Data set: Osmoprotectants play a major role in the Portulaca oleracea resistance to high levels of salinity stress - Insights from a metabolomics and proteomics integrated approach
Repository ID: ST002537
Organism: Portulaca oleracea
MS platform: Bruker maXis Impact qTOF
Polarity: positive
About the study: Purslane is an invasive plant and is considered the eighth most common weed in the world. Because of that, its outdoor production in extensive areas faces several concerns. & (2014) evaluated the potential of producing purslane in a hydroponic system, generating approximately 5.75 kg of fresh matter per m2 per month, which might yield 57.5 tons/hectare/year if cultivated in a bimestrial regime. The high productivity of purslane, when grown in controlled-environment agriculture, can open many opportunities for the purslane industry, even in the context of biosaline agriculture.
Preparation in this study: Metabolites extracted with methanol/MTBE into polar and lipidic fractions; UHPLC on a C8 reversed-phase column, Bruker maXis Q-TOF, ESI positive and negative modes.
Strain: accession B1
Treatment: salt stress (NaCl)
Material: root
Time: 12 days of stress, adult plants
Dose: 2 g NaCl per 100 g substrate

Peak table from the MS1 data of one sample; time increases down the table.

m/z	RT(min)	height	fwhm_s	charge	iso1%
816.927	15.13	1.2e3	11	-	-
739.537	15.13	1.0e3	9	-	-
662.148	15.13	8.4e2	3	-	-
397.272	15.13	8.3e2	5	-	-
1071.265	15.13	7.6e2	4	-	-
720.189	15.13	8.8e2	3	3	92
768.707	15.14	8.3e2	9	-	-
491.839	15.14	8.2e2	17	-	-
700.509	15.15	8.8e2	2	-	-
758.223	15.15	7.6e2	6	-	-
926.165	15.15	7.5e2	14	-	-
681.494	15.16	1.1e3	35	-	-
482.406	15.16	9.0e2	11	-	-
471.797	15.17	7.5e2	4	-	-
896.642	15.18	8.6e2	6	-	-
1100.289	15.18	8.6e2	4	-	-
836.276	15.19	8.8e2	9	-	-
751.538	15.19	8.1e2	3	-	-
925.661	15.20	8.8e2	15	-	-
827.653	15.20	8.2e2	3	-	-
1071.270	15.20	7.8e2	3	-	-
486.307	15.20	7.3e2	5	-	-
308.194	15.21	9.1e2	16	-	-
955.185	15.21	7.7e2	17	-	-
806.725	15.22	1.1e3	16	-	-
758.553	15.22	9.6e2	4	3	101
794.720	15.22	7.8e2	8	-	-
306.894	15.23	8.4e2	15	-	-
681.161	15.23	7.5e2	9	-	-
983.705	15.23	8.0e2	7	-	-
654.331	15.24	9.8e2	6	-	-
430.913	15.25	1.0e3	31	-	-
954.684	15.25	8.8e2	6	-	-
378.900	15.25	8.6e2	12	-	-
471.796	15.25	8.6e2	2	-	-
662.148	15.26	8.2e2	4	-	-
838.599	15.27	1.0e3	2	-	-
984.205	15.27	9.4e2	9	-	-
491.839	15.27	8.6e2	7	-	-
410.387	15.28	1.6e3	14	-	-
426.410	15.28	1.0e3	3	-	-
896.642	15.28	1.0e3	31	2	68
719.856	15.28	7.5e2	6	-	-
839.101	15.30	1.0e3	65	-	-
327.303	15.30	7.8e2	4	-	-
739.203	15.30	7.5e2	12	-	-
706.648	15.32	1.1e3	10	-	-
316.868	15.32	7.5e2	4	-	-
526.431	15.32	7.5e2	5	-	-
482.406	15.34	1.2e3	24	-	-
855.623	15.35	9.6e2	3	-	-
522.597	15.35	8.6e2	3	-	-
739.538	15.36	1.1e3	17	-	-
461.363	15.36	9.9e2	37	-	-
730.597	15.36	7.3e2	9	-	-
397.271	15.37	8.8e2	6	-	-
955.687	15.37	7.8e2	5	-	-
877.717	15.38	1.6e3	11	1	47
810.080	15.38	9.1e2	8	-	-
505.855	15.39	9.8e2	27	-	-
491.837	15.40	8.1e2	5	-	-
758.223	15.40	7.3e2	5	3	103
809.579	15.41	9.2e2	14	-	-
438.379	15.41	9.0e2	13	-	-
713.622	15.41	8.2e2	10	-	-
722.515	15.41	7.7e2	4	-	-
693.496	15.41	7.6e2	4	-	-
729.594	15.42	1.2e3	11	-	-
433.332	15.42	9.9e2	3	-	-
903.734	15.42	9.6e2	15	-	-
722.775	15.42	1.3e3	27	1	55
832.740	15.43	1.2e3	17	-	-
549.562	15.43	1.0e3	4	-	-
424.897	15.43	8.1e2	13	-	-
810.081	15.44	9.5e2	3	-	-
984.207	15.45	8.4e2	4	-	-
368.425	15.45	7.8e2	5	-	-
853.670	15.46	8.8e2	12	-	-
367.114	15.47	1.1e3	54	-	-
926.166	15.47	9.4e2	4	-	-
838.597	15.47	9.0e2	10	-	-
683.654	15.47	1.5e3	15	-	-
899.780	15.47	9.2e2	14	-	-
817.262	15.47	9.0e2	6	-	-
306.895	15.47	8.7e2	10	-	-
836.271	15.48	1.1e3	7	-	-
797.580	15.49	8.6e2	19	-	-
700.844	15.50	9.2e2	7	-	-
388.255	15.50	9.0e2	5	-	-
642.801	15.51	1.0e3	5	-	-
522.597	15.51	9.0e2	7	-	-
491.838	15.51	8.9e2	6	-	-
925.665	15.51	8.6e2	3	-	-
768.708	15.51	8.5e2	17	-	-
815.654	15.52	1.1e3	11	-	-
955.184	15.53	9.5e2	13	-	-
729.594	15.53	7.9e2	6	-	-
777.663	15.54	1.5e3	14	-	-
795.728	15.54	9.5e2	27	-	-
833.743	15.55	1.0e3	14	-	-
470.334	15.55	9.6e2	18	-	-
858.755	15.56	1.4e3	15	-	-
316.867	15.56	9.6e2	3	-	-
737.703	15.56	9.6e2	4	-	-
664.471	15.56	8.8e2	4	-	-
879.684	15.56	8.4e2	12	-	-
1521.968	15.56	7.8e2	7	-	-
808.740	15.57	7.4e2	4	-	-
868.121	15.58	1.0e3	10	-	-
925.660	15.58	1.0e3	3	-	-
859.760	15.58	8.9e2	13	-	-
758.551	15.58	8.3e2	6	-	-
933.865	15.59	9.5e2	6	-	-
855.621	15.59	7.8e2	9	-	-
708.665	15.60	1.0e3	7	-	-
535.545	15.60	8.7e2	19	-	-
700.508	15.60	7.3e2	7	-	-
778.232	15.61	9.6e2	23	-	-
522.600	15.62	8.5e2	4	-	-
782.724	15.62	1.1e3	52	-	-
758.221	15.62	7.4e2	6	-	-
739.538	15.63	1.1e3	24	-	-
665.682	15.63	9.2e2	7	-	-
780.557	15.63	8.4e2	28	-	-
841.669	15.64	1.5e3	24	-	-
761.692	15.65	1.1e3	13	-	-
809.579	15.65	9.0e2	17	-	-
378.900	15.65	8.9e2	31	-	-
838.601	15.65	7.6e2	9	-	-
550.628	15.65	7.5e2	3	-	-
737.703	15.66	7.6e2	5	-	-
719.693	15.66	7.4e2	5	-	-
815.654	15.67	1.0e3	12	-	-
1013.227	15.67	8.4e2	14	-	-
664.465	15.67	9.6e2	48	-	-
479.239	15.67	7.5e2	8	-	-
722.516	15.69	1.1e3	9	-	-
822.747	15.69	8.2e2	6	-	-
549.562	15.70	8.8e2	15	-	-
471.796	15.70	8.7e2	14	-	-
803.653	15.70	8.6e2	7	-	-
719.858	15.70	8.4e2	9	-	-
424.897	15.70	8.3e2	13	-	-
932.863	15.71	1.2e3	23	1	88
1129.314	15.71	8.4e2	6	-	-
700.844	15.71	8.0e2	23	-	-
825.695	15.72	1.1e3	25	-	-
867.621	15.72	1.0e3	19	-	-
438.379	15.72	7.7e2	8	-	-
397.383	15.72	1.1e3	10	-	-
797.245	15.73	9.0e2	8	-	-
1071.268	15.74	8.0e2	8	-	-
955.183	15.74	7.8e2	3	-	-
297.243	15.74	7.5e2	6	-	-
842.673	15.75	9.4e2	24	-	-
681.493	15.76	9.4e2	13	-	-
290.185	15.76	7.8e2	7	-	-
855.623	15.76	7.4e2	3	-	-
505.855	15.77	9.0e2	10	-	-
816.928	15.77	1.2e3	22	-	-
821.743	15.79	1.5e3	31	-	-
301.141	15.79	1.3e3	43	-	-
458.261	15.79	7.6e2	10	-	-
810.080	15.80	8.2e2	25	-	-
918.702	15.81	1.0e3	8	-	-
306.895	15.81	1.0e3	22	-	-
778.566	15.81	8.9e2	4	-	-
897.143	15.81	8.4e2	9	-	-
722.516	15.82	1.0e3	47	-	-
959.962	15.82	8.7e2	4	-	-
803.653	15.85	8.2e2	5	-	-
381.299	15.86	1.5e3	20	-	-
795.727	15.87	7.6e2	14	-	-
406.330	15.87	7.5e2	9	-	-
699.607	15.87	8.1e2	11	-	-
700.510	15.87	7.2e2	5	-	-
417.266	15.89	9.8e2	5	-	-
468.390	15.89	8.1e2	5	-	-
797.580	15.89	7.9e2	20	-	-
781.058	15.90	8.5e2	2	-	-
367.114	15.91	1.1e3	21	-	-
461.363	15.91	9.4e2	13	-	-
867.621	15.91	9.0e2	12	-	-
482.406	15.91	8.9e2	14	-	-
1071.267	15.91	8.0e2	17	-	-
822.751	15.92	8.1e2	5	-	-
356.909	15.92	1.2e3	12	-	-
926.165	15.92	8.7e2	9	-	-
458.263	15.92	7.9e2	4	-	-
884.771	15.93	9.0e2	9	1	83
830.671	15.95	8.5e2	7	-	-
448.351	15.96	1.6e3	36	-	-
839.101	15.96	1.0e3	8	-	-
875.305	15.96	8.3e2	7	-	-
758.550	15.97	7.8e2	13	-	-
797.916	15.97	7.4e2	8	-	-
780.558	15.97	9.3e2	5	-	-
388.254	15.98	8.7e2	3	-	-
817.667	15.98	7.3e2	5	-	-
809.743	15.99	1.1e3	50	3	113
